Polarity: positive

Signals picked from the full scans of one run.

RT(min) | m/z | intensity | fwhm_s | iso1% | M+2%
2.51 | 197.172 | 1.0e4 | 202 | - | -
2.51 | 465.233 | 9.9e3 | 2 | 27 | -
2.51 | 344.181 | 1.1e4 | 2 | - | -
2.52 | 232.929 | 1.0e5 | 1 | - | -
2.52 | 298.044 | 6.0e4 | 2 | - | -
2.52 | 88.953 | 2.5e4 | 1 | - | -
2.52 | 198.940 | 1.7e4 | 1 | - | -
2.52 | 188.919 | 1.4e4 | 1 | - | -
2.52 | 88.021 | 1.0e4 | 2 | - | -
2.52 | 273.955 | 9.3e3 | 16 | - | -
2.52 | 231.908 | 8.8e3 | 3 | - | -
2.52 | 120.080 | 8.7e3 | 3 | - | -
2.52 | 100.111 | 7.5e3 | 1 | - | -
2.52 | 158.026 | 2.3e4 | 89 | - | -
2.53 | 523.234 | 3.0e4 | 2 | 72 | -
2.53 | 765.373 | 2.9e4 | 2 | 79 | -
2.53 | 392.680 | 2.6e4 | 2 | 34 | -
2.53 | 392.931 | 2.0e4 | 2 | - | -
2.54 | 295.130 | 2.6e4 | 2 | 13 | -
2.54 | 226.123 | 1.5e4 | 2 | - | -
2.54 | 396.876 | 1.0e4 | 2 | 66 | -
2.54 | 357.057 | 6.1e4 | 4 | 14 | 8
2.54 | 236.036 | 2.2e4 | 2 | - | -
2.54 | 195.086 | 1.0e4 | 2 | - | -
2.54 | 130.159 | 9.4e3 | 3 | 9 | -
2.56 | 349.184 | 1.1e5 | 2 | 11 | 2
2.56 | 327.202 | 5.1e4 | 2 | 13 | -
2.56 | 344.227 | 3.3e4 | 2 | 10 | 7
2.56 | 365.156 | 8.0e3 | 2 | - | -
2.58 | 358.197 | 1.7e4 | 2 | - | -
2.58 | 372.220 | 1.2e4 | 3 | 41 | -
2.58 | 403.197 | 7.8e3 | 2 | - | -
2.60 | 679.214 | 8.5e3 | 3 | - | -
2.60 | 660.775 | 7.7e3 | 3 | - | -
2.60 | 710.221 | 7.6e3 | 3 | - | -
2.61 | 237.005 | 2.9e4 | 2 | - | -
2.61 | 320.959 | 1.5e4 | 2 | 9 | -
2.61 | 250.038 | 1.5e4 | 2 | - | -
2.61 | 679.068 | 1.1e4 | 2 | - | -
2.61 | 107.049 | 1.1e4 | 2 | - | -
2.61 | 232.029 | 1.1e4 | 2 | - | -
2.61 | 272.129 | 9.0e3 | 2 | - | -
2.61 | 710.077 | 8.9e3 | 3 | - | -
2.61 | 709.937 | 8.6e3 | 2 | - | -
2.61 | 792.082 | 8.6e3 | 2 | 73 | -
2.61 | 273.054 | 8.3e3 | 2 | - | -
2.62 | 380.148 | 4.3e4 | 2 | 22 | -
2.63 | 393.180 | 3.1e4 | 1 | 22 | -
2.64 | 285.203 | 9.1e3 | 1 | 37 | -
2.66 | 388.253 | 9.3e4 | 2 | 15 | 2
2.66 | 371.228 | 5.0e4 | 2 | 13 | 3
2.66 | 203.069 | 9.8e3 | 2 | - | -
2.66 | 277.038 | 9.0e3 | 2 | - | -
2.66 | 107.048 | 8.9e3 | 3 | - | -
2.66 | 261.074 | 7.8e3 | 2 | - | -
2.67 | 318.191 | 2.1e4 | 2 | 15 | -
2.67 | 139.017 | 9.5e3 | 64 | - | -
2.67 | 667.094 | 9.0e3 | 2 | - | -
2.68 | 266.137 | 8.9e3 | 2 | - | -
2.68 | 687.317 | 1.2e4 | 2 | 64 | -
2.68 | 399.126 | 7.7e3 | 2 | - | -
2.69 | 377.146 | 1.9e4 | 2 | - | -
2.69 | 272.186 | 1.4e4 | 2 | - | -
2.69 | 543.619 | 1.1e4 | 3 | 81 | -
2.69 | 419.249 | 1.0e4 | 2 | 22 | -
2.70 | 215.125 | 1.3e4 | 3 | - | -
2.71 | 147.091 | 1.4e4 | 3 | 12 | -
2.71 | 255.945 | 1.3e4 | 40 | - | -
2.73 | 524.609 | 9.8e3 | 2 | 87 | -
2.73 | 622.798 | 3.5e4 | 2 | 65 | -
2.73 | 428.184 | 8.8e3 | 2 | - | -
2.74 | 413.884 | 1.0e4 | 2 | 60 | -
2.75 | 184.074 | 4.2e4 | 2 | - | -
2.75 | 440.252 | 8.7e3 | 3 | - | -
2.75 | 415.253 | 4.1e4 | 2 | 17 | 4
2.75 | 300.199 | 2.1e4 | 2 | 34 | -
2.75 | 453.207 | 1.1e4 | 2 | - | -
2.76 | 599.389 | 4.0e4 | 2 | 28 | 5
2.76 | 343.129 | 1.0e4 | 2 | - | -
2.78 | 397.227 | 2.0e4 | 2 | 41 | -
2.78 | 123.040 | 1.3e4 | 121 | - | -
2.78 | 336.121 | 1.1e4 | 2 | 22 | -
2.78 | 327.075 | 9.5e3 | 2 | - | -
2.78 | 544.627 | 8.1e3 | 2 | 90 | -
2.79 | 248.220 | 1.5e4 | 2 | - | -
2.79 | 441.786 | 1.1e4 | 2 | 49 | -
2.79 | 328.222 | 1.0e4 | 3 | 17 | -
2.80 | 501.284 | 3.0e4 | 2 | 49 | -
2.80 | 347.177 | 7.6e3 | 2 | 56 | -
2.81 | 530.753 | 7.5e3 | 2 | 76 | -
2.84 | 459.278 | 3.0e4 | 2 | 17 | -
2.84 | 322.106 | 1.5e4 | 2 | 18 | -
2.84 | 497.234 | 1.2e4 | 2 | 20 | -
2.84 | 350.474 | 1.1e4 | 2 | 50 | -
2.84 | 264.101 | 1.0e4 | 2 | - | -
2.84 | 307.482 | 8.0e3 | 3 | - | -
2.85 | 506.230 | 2.7e4 | 2 | 45 | -
2.85 | 235.178 | 1.3e4 | 2 | - | -
2.85 | 490.790 | 1.2e4 | 2 | 64 | -
2.86 | 541.751 | 2.2e4 | 2 | 19 | -
2.87 | 565.601 | 2.6e4 | 2 | 96 | -
2.87 | 526.309 | 2.3e4 | 2 | 57 | -
2.87 | 374.153 | 7.9e3 | 2 | 59 | -
2.87 | 469.750 | 1.8e4 | 2 | - | -
2.87 | 469.501 | 1.6e4 | 2 | 63 | -
2.87 | 522.253 | 9.4e3 | 2 | - | -
2.87 | 454.237 | 9.3e3 | 3 | 70 | -
2.87 | 418.007 | 9.0e3 | 2 | - | -
2.87 | 522.008 | 8.0e3 | 2 | 85 | -
2.88 | 393.200 | 6.5e4 | 2 | 43 | -
2.88 | 393.452 | 6.0e4 | 2 | - | -
2.88 | 523.931 | 3.3e4 | 2 | 94 | -
2.88 | 520.803 | 1.9e4 | 2 | 57 | -
2.88 | 322.142 | 1.4e4 | 2 | 22 | -
2.88 | 393.955 | 8.6e3 | 3 | - | -
2.88 | 417.806 | 8.2e3 | 2 | - | -
2.91 | 503.305 | 2.4e4 | 2 | 21 | -
2.91 | 541.259 | 1.2e4 | 2 | 22 | -
2.91 | 272.933 | 8.4e3 | 80 | - | -
2.93 | 407.141 | 2.7e4 | 2 | 35 | -
2.93 | 477.919 | 2.4e4 | 2 | 75 | -
2.93 | 775.326 | 1.6e4 | 2 | 33 | 11
2.93 | 483.761 | 1.6e4 | 2 | 58 | -
2.94 | 362.149 | 9.3e3 | 2 | 27 | -
2.94 | 610.847 | 9.4e3 | 2 | 69 | -
2.95 | 400.242 | 2.1e4 | 2 | 55 | -
2.95 | 433.964 | 9.7e3 | 2 | 54 | -
2.95 | 599.853 | 8.6e3 | 2 | 71 | -
2.95 | 514.802 | 7.7e3 | 2 | 64 | -
2.95 | 448.214 | 3.5e4 | 2 | 73 | -
2.95 | 434.218 | 1.0e4 | 2 | - | -
2.95 | 671.812 | 8.8e3 | 2 | 91 | -
2.96 | 322.143 | 4.3e4 | 2 | 20 | -
2.97 | 547.329 | 2.1e4 | 2 | 22 | -
2.97 | 585.286 | 1.2e4 | 2 | 26 | -
2.97 | 293.142 | 7.6e3 | 2 | 27 | -
2.98 | 374.228 | 8.7e3 | 3 | - | -
2.98 | 375.377 | 7.4e3 | 2 | - | -
2.99 | 611.968 | 8.6e4 | 2 | 105 | -
2.99 | 459.982 | 3.9e4 | 2 | - | -
2.99 | 468.967 | 2.4e4 | 2 | - | -
2.99 | 468.717 | 2.3e4 | 2 | 64 | -
2.99 | 405.524 | 1.1e4 | 2 | 65 | -
2.99 | 917.444 | 9.4e3 | 2 | 107 | -
3.00 | 624.616 | 1.3e4 | 2 | 107 | -
3.00 | 183.185 | 1.4e4 | 2 | - | -
3.02 | 232.929 | 9.7e4 | 1 | - | -
3.02 | 298.043 | 5.5e4 | 2 | - | -
3.02 | 279.096 | 5.3e4 | 2 | - | -
3.02 | 278.116 | 3.6e4 | 1 | - | -
3.02 | 88.953 | 2.4e4 | 2 | - | -
3.02 | 318.879 | 1.3e4 | 3 | - | -
3.02 | 188.919 | 1.3e4 | 1 | - | -
3.02 | 231.907 | 1.0e4 | 12 | - | -
3.02 | 194.153 | 9.9e3 | 113 | - | -
3.02 | 120.080 | 8.8e3 | 2 | - | -
3.02 | 101.949 | 7.5e3 | 92 | - | -
3.02 | 151.034 | 7.4e3 | 41 | - | -
3.02 | 167.012 | 1.6e4 | 90 | - | -
3.02 | 139.017 | 9.2e3 | 51 | - | -
3.03 | 456.675 | 1.2e4 | 2 | 50 | -
3.03 | 874.394 | 1.0e4 | 1 | - | -
3.03 | 300.054 | 1.0e4 | 2 | - | -
3.03 | 203.069 | 9.0e3 | 2 | - | -
3.03 | 607.820 | 7.4e3 | 2 | - | -
3.03 | 613.340 | 1.2e5 | 1 | 23 | -
3.03 | 179.062 | 3.4e4 | 2 | 10 | 5
3.03 | 591.356 | 1.7e4 | 2 | 25 | -
3.03 | 315.156 | 1.1e4 | 2 | 27 | -
3.03 | 629.314 | 1.0e4 | 2 | 30 | 24
3.03 | 307.173 | 7.9e3 | 2 | 27 | -
3.03 | 279.092 | 7.9e3 | 43 | - | -
3.04 | 264.101 | 2.8e4 | 2 | 18 | -
3.04 | 283.096 | 8.6e3 | 2 | - | -
3.04 | 186.112 | 8.9e3 | 2 | - | -
3.05 | 397.225 | 1.2e4 | 2 | 51 | -
3.06 | 304.133 | 1.1e5 | 2 | 17 | -
3.06 | 302.195 | 4.1e4 | 2 | 16 | -
3.06 | 324.180 | 1.5e4 | 2 | - | -
3.06 | 540.041 | 1.3e4 | 2 | - | -
3.06 | 539.792 | 9.9e3 | 2 | 15 | -
3.06 | 540.286 | 8.1e3 | 3 | - | -
3.07 | 258.212 | 9.9e4 | 2 | 33 | -
3.07 | 515.420 | 4.6e4 | 2 | 31 | 5
3.08 | 481.234 | 9.8e4 | 2 | 73 | -
3.08 | 721.344 | 2.4e4 | 2 | 78 | -
3.08 | 493.884 | 1.5e4 | 2 | 75 | -
3.08 | 370.664 | 1.2e4 | 2 | 40 | -
3.08 | 536.251 | 1.1e4 | 2 | 80 | -
3.08 | 370.915 | 9.1e3 | 2 | - | -
3.08 | 662.806 | 8.4e3 | 2 | 67 | -
3.09 | 657.365 | 1.1e5 | 2 | 22 | 5
3.09 | 329.185 | 2.1e4 | 2 | 31 | -
3.09 | 318.197 | 2.0e4 | 2 | 28 | -
3.09 | 337.168 | 1.8e4 | 2 | 24 | -
3.09 | 326.708 | 1.5e4 | 2 | 34 | -
3.09 | 635.380 | 1.2e4 | 2 | 30 | -
3.09 | 409.211 | 8.7e3 | 2 | - | -
3.09 | 340.177 | 8.4e3 | 2 | 34 | -
3.10 | 539.276 | 2.7e4 | 2 | 88 | -
3.10 | 673.344 | 7.6e3 | 2 | 37 | -
3.10 | 505.592 | 2.2e4 | 2 | 81 | -
3.10 | 423.572 | 8.1e3 | 2 | 74 | -
3.11 | 97.991 | 4.5e4 | 119 | - | -
3.11 | 486.586 | 7.8e3 | 2 | 93 | -
3.11 | 243.206 | 1.7e4 | 2 | 12 | -
3.12 | 326.826 | 2.7e4 | 2 | 51 | -
3.12 | 489.732 | 2.3e4 | 2 | 50 | -
3.12 | 680.358 | 1.3e4 | 2 | 36 | -
3.12 | 940.510 | 9.5e3 | 2 | 53 | 19
3.12 | 470.983 | 9.2e3 | 1 | - | -
3.13 | 361.709 | 3.2e4 | 2 | - | -
3.14 | 701.392 | 9.3e4 | 2 | 23 | -
3.14 | 348.722 | 3.6e4 | 2 | 33 | -
3.14 | 340.209 | 3.0e4 | 2 | 32 | -
3.14 | 351.199 | 2.9e4 | 2 | 34 | -
3.14 | 359.183 | 2.3e4 | 2 | - | -
3.14 | 545.254 | 1.5e4 | 2 | 36 | -
3.14 | 273.166 | 1.4e4 | 3 | 12 | -
3.14 | 357.233 | 1.3e4 | 2 | 31 | -
3.14 | 359.711 | 1.1e4 | 2 | 33 | -
3.14 | 312.215 | 1.0e4 | 2 | 19 | -
3.14 | 713.421 | 1.0e4 | 2 | - | -
3.14 | 679.408 | 8.7e3 | 2 | - | -
3.14 | 433.236 | 7.6e3 | 2 | 24 | -
3.15 | 713.684 | 5.5e4 | 2 | 131 | -
3.15 | 545.005 | 1.2e4 | 2 | - | -
3.15 | 717.371 | 7.5e3 | 3 | 32 | 21
3.15 | 229.141 | 1.9e4 | 6 | 11 | -
3.15 | 217.107 | 7.9e3 | 3 | - | -
3.16 | 239.088 | 4.1e4 | 3 | - | -
3.17 | 182.435 | 1.1e4 | 1 | - | -
3.17 | 565.697 | 9.4e3 | 2 | - | -
3.17 | 241.105 | 2.1e4 | 3 | - | -
3.17 | 565.297 | 2.0e4 | 2 | - | -
3.17 | 565.500 | 1.6e4 | 2 | - | -
3.17 | 706.365 | 1.5e4 | 2 | 48 | -
3.17 | 706.616 | 1.2e4 | 2 | - | -
3.18 | 569.274 | 3.8e4 | 2 | 93 | -
3.18 | 241.102 | 2.3e4 | 3 | - | -
3.18 | 706.113 | 7.5e3 | 3 | 50 | -
3.19 | 612.878 | 8.7e3 | 2 | 69 | -
3.19 | 745.419 | 7.9e4 | 2 | 27 | 6
3.19 | 370.736 | 6.1e4 | 3 | 34 | -
3.19 | 362.223 | 3.3e4 | 2 | 31 | -
3.19 | 373.212 | 3.1e4 | 2 | 36 | -
3.19 | 379.248 | 3.0e4 | 2 | 32 | -
3.19 | 381.195 | 2.8e4 | 2 | - | -
3.19 | 381.723 | 2.3e4 | 2 | 38 | -
3.19 | 384.203 | 1.3e4 | 2 | 41 | -
3.19 | 120.080 | 9.2e3 | 2 | - | -
3.19 | 761.391 | 8.0e3 | 2 | 33 | 25
3.20 | 564.789 | 1.2e4 | 2 | - | -
3.20 | 564.537 | 9.9e3 | 2 | 78 | -
3.20 | 574.311 | 7.6e3 | 2 | 35 | -
3.21 | 430.242 | 5.5e4 | 2 | 18 | -
3.21 | 286.227 | 8.2e3 | 2 | 42 | -
3.22 | 598.828 | 3.2e4 | 2 | 57 | -
3.22 | 412.204 | 1.3e4 | 2 | 58 | -
3.22 | 617.800 | 1.2e4 | 2 | 62 | -
3.22 | 609.819 | 9.6e3 | 2 | 58 | -
3.23 | 392.749 | 8.0e4 | 2 | 37 | -
3.23 | 789.443 | 7.2e4 | 2 | 32 | 9
3.23 | 401.262 | 6.3e4 | 2 | 36 | -
3.23 | 403.738 | 4.6e4 | 2 | 37 | -
3.23 | 395.224 | 3.4e4 | 2 | 37 | -
3.23 | 403.210 | 3.1e4 | 2 | - | -
3.23 | 384.236 | 2.9e4 | 2 | 34 | -
3.23 | 406.217 | 2.1e4 | 2 | 35 | -
3.24 | 431.710 | 9.1e3 | 2 | 58 | -
3.25 | 174.127 | 1.7e4 | 2 | 14 | -
3.26 | 232.169 | 2.6e4 | 2 | 16 | -
3.26 | 629.577 | 1.6e4 | 2 | 39 | -
3.26 | 203.063 | 1.1e4 | 4 | 14 | -
3.26 | 629.325 | 1.1e4 | 2 | 113 | -
3.27 | 423.276 | 1.2e5 | 2 | 38 | -
3.27 | 414.761 | 9.6e4 | 2 | 33 | -
3.27 | 425.751 | 7.1e4 | 2 | 38 | -
3.27 | 833.469 | 6.3e4 | 2 | 31 | 8
3.27 | 425.221 | 3.6e4 | 2 | - | -
3.27 | 198.185 | 3.2e4 | 203 | - | -
3.27 | 417.238 | 3.1e4 | 2 | 35 | -
3.27 | 406.248 | 2.9e4 | 2 | - | -
3.27 | 428.229 | 2.3e4 | 2 | 35 | -
3.28 | 468.221 | 8.5e3 | 2 | 25 | -
3.28 | 112.977 | 1.1e4 | 120 | - | -
3.29 | 196.169 | 8.3e4 | 215 | - | -
3.30 | 299.108 | 2.1e4 | 2 | - | -
3.30 | 596.328 | 8.8e3 | 2 | 89 | -
3.31 | 406.654 | 6.0e4 | 2 | 32 | -
3.31 | 425.626 | 1.5e4 | 2 | 37 | -
3.31 | 774.348 | 1.5e4 | 2 | 34 | 12
3.31 | 748.877 | 1.1e4 | 2 | 80 | -
3.31 | 487.747 | 9.6e3 | 2 | 57 | -
3.31 | 643.257 | 8.0e3 | 2 | - | -
3.31 | 398.662 | 7.9e3 | 2 | 44 | -
3.31 | 796.328 | 7.9e3 | 2 | - | -
3.31 | 812.296 | 7.6e3 | 2 | 33 | -
3.31 | 436.773 | 9.6e4 | 2 | 40 | -
3.31 | 447.764 | 9.2e4 | 2 | 41 | -
3.31 | 877.495 | 5.5e4 | 2 | 31 | 8
3.31 | 447.235 | 3.4e4 | 2 | - | -
3.31 | 439.251 | 2.6e4 | 2 | 46 | -
3.31 | 450.244 | 2.5e4 | 2 | 41 | -
3.31 | 428.261 | 2.3e4 | 2 | 46 | -
3.31 | 645.658 | 8.1e3 | 2 | 108 | -
3.31 | 488.000 | 7.6e3 | 2 | 31 | -
3.32 | 285.131 | 1.8e4 | 2 | - | -
3.32 | 559.968 | 1.0e4 | 2 | 58 | -
3.32 | 560.132 | 9.4e3 | 2 | - | -
3.32 | 819.150 | 8.9e3 | 3 | - | -
3.32 | 671.953 | 8.8e3 | 2 | - | -
3.33 | 185.114 | 9.7e4 | 2 | 6 | -
3.33 | 620.013 | 3.3e4 | 2 | 117 | -
3.33 | 247.086 | 1.7e4 | 3 | - | -
3.34 | 611.976 | 3.5e4 | 2 | 108 | -
3.35 | 469.776 | 1.2e5 | 2 | 43 | -
3.35 | 916.564 | 1.1e5 | 2 | 35 | 9
3.35 | 458.789 | 9.1e4 | 2 | 41 | -
3.35 | 921.521 | 5.2e4 | 2 | 38 | 9
3.35 | 469.249 | 3.1e4 | 2 | - | -
3.35 | 472.257 | 3.0e4 | 2 | 42 | -
3.35 | 450.273 | 2.5e4 | 2 | 40 | -
3.35 | 461.265 | 2.1e4 | 2 | 48 | -
3.35 | 480.241 | 8.3e3 | 2 | - | -
3.35 | 467.522 | 8.1e3 | 2 | - | -
3.35 | 599.825 | 7.9e3 | 2 | 60 | -
3.35 | 240.150 | 2.0e4 | 2 | 15 | -
3.35 | 255.942 | 1.2e4 | 2 | - | -
3.35 | 477.765 | 7.9e3 | 2 | 48 | -
3.36 | 490.277 | 3.6e4 | 1 | 53 | -
3.36 | 536.280 | 8.3e3 | 2 | 69 | -
3.36 | 243.088 | 7.8e3 | 2 | - | -
3.37 | 474.864 | 1.7e4 | 2 | 83 | -
3.37 | 692.816 | 1.6e4 | 2 | 73 | -
3.37 | 519.287 | 1.0e4 | 2 | 96 | -
3.37 | 711.788 | 9.9e3 | 2 | 71 | -
3.38 | 962.598 | 8.4e3 | 2 | 23 | -
3.38 | 960.591 | 9.9e4 | 2 | - | -
3.38 | 480.803 | 9.7e4 | 2 | 41 | -
3.38 | 965.548 | 4.4e4 | 2 | 41 | 11
3.38 | 491.260 | 3.1e4 | 2 | - | -
3.38 | 494.267 | 3.1e4 | 2 | 50 | -
3.38 | 472.287 | 2.5e4 | 2 | 43 | -
3.38 | 483.277 | 2.2e4 | 2 | 50 | -
3.38 | 489.543 | 1.3e4 | 1 | - | -
3.38 | 499.778 | 1.1e4 | 2 | - | -
3.39 | 142.976 | 3.1e4 | 96 | - | -
3.39 | 922.507 | 1.7e4 | 3 | - | -
3.39 | 922.949 | 8.0e3 | 3 | - | -
3.40 | 830.355 | 2.3e4 | 4 | - | -
3.40 | 830.459 | 2.2e4 | 3 | - | -
3.40 | 922.618 | 1.7e4 | 3 | - | -
3.40 | 830.659 | 1.5e4 | 4 | - | -
3.40 | 755.238 | 1.3e4 | 4 | - | -
3.40 | 922.841 | 1.1e4 | 3 | - | -
3.40 | 364.153 | 9.9e3 | 2 | - | -
3.40 | 692.133 | 8.5e3 | 3 | - | -
3.40 | 692.301 | 7.7e3 | 3 | - | -
3.41 | 830.559 | 1.8e4 | 4 | - | -
3.41 | 922.394 | 1.3e4 | 4 | 104 | -
3.41 | 427.676 | 1.3e4 | 2 | 39 | -
3.41 | 410.210 | 9.6e3 | 2 | - | -
3.42 | 502.815 | 9.2e4 | 2 | 44 | -
3.42 | 516.284 | 3.7e4 | 2 | 53 | -
3.42 | 513.274 | 2.8e4 | 2 | - | -
3.42 | 494.297 | 2.5e4 | 2 | 50 | -
3.42 | 505.290 | 1.8e4 | 2 | 47 | -
3.42 | 511.557 | 1.7e4 | 1 | - | -
3.42 | 521.792 | 1.1e4 | 2 | - | -
3.42 | 388.191 | 1.1e4 | 2 | 46 | -
3.42 | 544.792 | 7.6e3 | 2 | - | -
3.43 | 203.063 | 1.4e4 | 2 | - | -
3.43 | 384.156 | 2.4e4 | 3 | 24 | -
3.43 | 255.942 | 1.1e4 | 2 | - | -
3.44 | 384.160 | 2.3e4 | 2 | 26 | -
3.45 | 524.827 | 9.0e4 | 2 | 45 | -
3.45 | 538.296 | 4.4e4 | 2 | 44 | -
3.45 | 516.312 | 2.6e4 | 2 | 58 | -
3.45 | 535.286 | 2.6e4 | 2 | - | -
3.45 | 533.578 | 2.2e4 | 1 | - | -
3.45 | 527.304 | 1.9e4 | 2 | 21 | -
3.45 | 546.280 | 9.9e3 | 2 | 58 | -
3.45 | 81.520 | 1.2e4 | 88 | - | -
3.45 | 543.802 | 1.1e4 | 2 | 55 | -
3.47 | 546.841 | 8.3e4 | 2 | 50 | -
3.47 | 560.308 | 4.8e4 | 2 | 46 | -
3.47 | 329.184 | 3.6e4 | 2 | 19 | -
3.47 | 538.326 | 2.7e4 | 2 | 52 | -
3.47 | 557.300 | 2.5e4 | 2 | - | -
3.47 | 555.594 | 2.4e4 | 2 | - | -
3.47 | 311.175 | 1.6e4 | 2 | - | -
3.47 | 565.817 | 1.5e4 | 2 | 50 | -
3.47 | 588.822 | 1.3e4 | 2 | 55 | -
3.47 | 379.195 | 9.9e3 | 2 | 54 | -
3.47 | 549.819 | 9.0e3 | 2 | 39 | -
3.47 | 371.868 | 8.8e3 | 2 | 56 | -
3.47 | 834.997 | 7.4e3 | 2 | - | -
3.48 | 304.247 | 8.9e3 | 2 | - | -
3.50 | 560.335 | 2.6e4 | 2 | 58 | -
